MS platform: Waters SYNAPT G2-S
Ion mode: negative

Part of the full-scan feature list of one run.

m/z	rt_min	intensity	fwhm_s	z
211.906	0.43	2.0e2	16	-
468.898	0.43	1.8e2	16	-
159.030	0.76	1.6e3	12	-
145.061	0.76	8.7e2	32	-
216.033	0.85	1.8e3	17	-
145.014	0.85	1.8e3	13	-
133.050	0.85	1.6e3	25	-
115.004	0.85	1.4e3	17	-
208.976	0.85	9.3e2	20	-
130.051	0.85	8.5e2	33	-
127.051	0.85	6.0e2	33	-
153.030	0.90	1.7e3	12	-
134.894	0.90	1.6e3	17	-
190.965	0.90	1.2e3	12	-
339.090	0.90	1.0e3	28	-
370.907	0.90	5.2e2	33	-
151.887	0.98	5.6e2	17	-
403.012	0.98	4.8e2	20	-
146.024	0.98	4.0e2	36	-
538.936	0.98	2.7e2	17	-
151.026	1.04	1.4e3	20	-
220.976	1.04	1.4e3	20	-
292.958	1.04	9.4e2	17	-
280.989	1.04	8.0e2	35	-
216.098	1.10	1.8e3	24	-
213.001	1.10	1.3e3	25	-
343.027	1.10	1.2e3	20	-
248.968	1.10	9.6e2	16	-
170.045	1.10	6.8e2	32	-
180.912	1.10	6.5e2	28	-
289.936	1.10	5.6e2	20	-
284.088	1.10	5.2e2	20	-
107.050	1.10	4.4e2	36	-
296.929	1.10	3.8e2	15	-
176.980	1.18	1.5e3	16	-
291.017	1.18	9.2e2	15	-
327.084	1.18	6.8e2	15	-
485.083	1.18	5.0e2	25	-
270.950	1.18	3.1e2	20	-
245.114	1.24	1.8e3	16	-
301.055	1.24	1.5e3	21	-
243.992	1.24	1.4e3	16	-
168.030	1.24	1.3e3	16	-
343.066	1.24	1.2e3	20	-
173.082	1.24	9.5e2	33	-
191.001	1.24	9.3e2	23	-
174.077	1.24	6.0e2	16	-
365.048	1.24	5.6e2	21	-
289.087	1.24	5.1e2	28	-
198.041	1.32	1.3e3	25	-
267.096	1.32	1.1e3	16	-
234.002	1.32	9.4e2	16	-
259.130	1.32	7.2e2	25	-
289.056	1.38	1.8e3	23	-
149.046	1.38	1.7e3	20	-
350.049	1.38	7.5e2	16	-
262.983	1.38	5.7e2	20	-
145.930	1.38	4.6e2	33	-
260.883	1.38	4.3e2	20	-
124.041	1.38	3.4e2	16	-
237.007	1.38	2.2e2	15	-
163.061	1.45	1.7e3	23	-
392.058	1.45	1.5e3	15	-
346.054	1.45	1.3e3	15	-
250.038	1.45	9.3e2	15	-
186.930	1.45	9.1e2	20	-
224.995	1.45	7.3e2	28	-
351.081	1.45	6.5e2	15	-
315.965	1.45	4.9e2	20	-
179.055	1.45	4.6e2	23	-
502.052	1.45	3.0e2	25	-
108.046	1.51	1.9e3	20	-
103.040	1.51	1.7e3	16	-
135.031	1.51	1.2e3	20	-
210.040	1.51	1.1e3	28	-
400.087	1.51	8.8e2	28	-
212.055	1.51	8.5e2	16	-
202.018	1.51	7.5e2	37	-
171.028	1.51	7.4e2	33	-
112.986	1.51	5.1e2	23	-
377.025	1.57	1.4e3	23	-
317.050	1.57	1.3e3	20	-
143.035	1.57	1.1e3	40	-
439.015	1.57	1.0e3	12	-
387.054	1.57	7.2e2	12	-
174.956	1.57	6.2e2	28	-
451.104	1.65	1.4e3	15	-
232.059	1.65	1.3e3	16	-
441.076	1.65	1.2e3	12	-
198.076	1.65	7.8e2	45	-
141.019	1.71	1.9e3	17	-
310.115	1.71	1.5e3	28	-
290.033	1.71	8.0e2	25	-
101.025	1.79	1.2e3	21	-
202.072	1.79	1.0e3	12	-
175.061	1.79	9.6e2	25	-
164.035	1.85	1.6e3	25	-
267.008	1.85	1.5e3	20	-
355.065	1.85	1.4e3	20	-
445.097	1.85	1.2e3	17	-
325.994	1.85	9.6e2	41	-
419.154	1.93	1.8e3	54	-
387.092	1.93	1.5e3	20	-
206.047	1.93	1.3e3	29	-
341.145	1.93	1.0e3	20	-
159.066	1.93	9.8e2	36	-
171.066	1.93	7.3e2	29	-
342.130	1.99	1.9e3	25	-
346.161	1.99	1.7e3	25	-
415.087	1.99	1.3e3	20	-
403.122	1.99	7.5e2	29	-
209.044	2.05	1.5e3	33	-
417.139	2.05	1.5e3	49	-
391.123	2.05	1.3e3	20	-
229.119	2.05	1.1e3	20	-
143.071	2.05	9.7e2	29	-
389.143	2.05	8.3e2	49	-
228.087	2.13	1.1e3	25	-
421.169	2.13	1.0e3	86	-
149.061	2.19	1.7e3	22	-
429.137	2.27	1.5e3	32	-
348.113	2.27	1.0e3	33	-
401.107	2.33	1.5e3	29	-
355.102	2.41	1.6e3	41	-
157.014	2.41	1.4e3	81	-
341.088	2.41	1.3e3	46	-
441.175	2.41	1.2e3	24	-
391.159	2.41	1.2e3	32	-
303.054	2.41	9.2e2	17	-
153.092	2.47	1.8e3	24	-
383.096	2.47	1.6e3	49	-
285.006	2.47	1.3e3	29	-
449.201	2.47	1.1e3	16	-
320.115	2.53	1.7e3	29	-
384.074	2.53	9.6e2	20	-
429.175	2.61	1.8e3	29	-
103.004	2.61	1.7e3	70	-
330.101	2.61	1.6e3	24	-
318.100	2.61	1.3e3	32	-
239.091	2.67	1.4e3	20	-
635.197	2.75	5.3e2	25	-
619.205	2.81	4.7e2	20	-
304.120	2.89	1.6e3	25	-
435.060	2.89	1.1e3	29	-
197.081	3.01	1.8e3	20	-
254.994	3.01	8.3e2	28	-
571.144	3.01	6.5e2	25	-
394.094	3.09	1.7e3	24	-
287.149	3.09	1.5e3	28	-
497.201	3.09	1.1e3	37	-
427.161	3.09	1.0e3	28	-
191.020	3.09	9.3e2	53	-
455.153	3.09	8.1e2	65	-
273.171	3.09	7.7e2	28	-
473.199	3.09	7.3e2	49	-
299.022	3.09	6.6e2	17	-
449.108	3.09	4.2e2	50	-
495.184	3.14	1.9e3	28	-
331.138	3.14	1.4e3	17	-
315.181	3.14	1.2e3	41	-
301.165	3.14	9.9e2	20	-
459.184	3.14	9.5e2	33	-
439.122	3.14	8.9e2	44	-
256.119	3.14	8.7e2	37	-
417.175	3.14	7.9e2	45	-
419.094	3.14	7.7e2	32	-
280.118	3.14	7.3e2	25	-
391.142	3.14	6.5e2	68	-
134.061	3.14	6.2e2	50	-
157.087	3.14	4.9e2	40	-
381.117	3.22	1.7e3	25	-
357.117	3.22	1.7e3	28	-
241.108	3.22	1.6e3	32	-
443.154	3.22	1.5e3	28	-
382.094	3.22	1.5e3	20	-
203.128	3.22	1.3e3	25	-
371.132	3.22	1.2e3	20	-
346.131	3.22	1.2e3	25	-
467.151	3.22	1.0e3	28	-
481.170	3.22	3.2e2	41	-
233.043	3.28	1.8e3	20	-
523.202	3.28	1.6e3	25	-
201.113	3.28	1.6e3	20	-
149.061	3.28	8.5e2	20	-
287.185	3.28	8.1e2	24	-
407.136	3.28	7.3e2	20	-
405.175	3.36	1.9e3	37	-
275.022	3.36	1.8e3	25	-
425.142	3.36	1.5e3	37	-
404.163	3.36	1.4e3	37	-
229.108	3.36	1.0e3	37	-
427.158	3.36	1.0e3	37	-
303.054	3.36	9.3e2	33	-
318.136	3.36	8.7e2	50	-
215.128	3.36	8.6e2	50	-
331.089	3.36	8.1e2	28	-
463.160	3.36	4.8e2	28	-
267.086	3.36	4.7e2	33	-
477.177	3.42	1.7e3	17	-
167.071	3.42	1.2e3	25	-
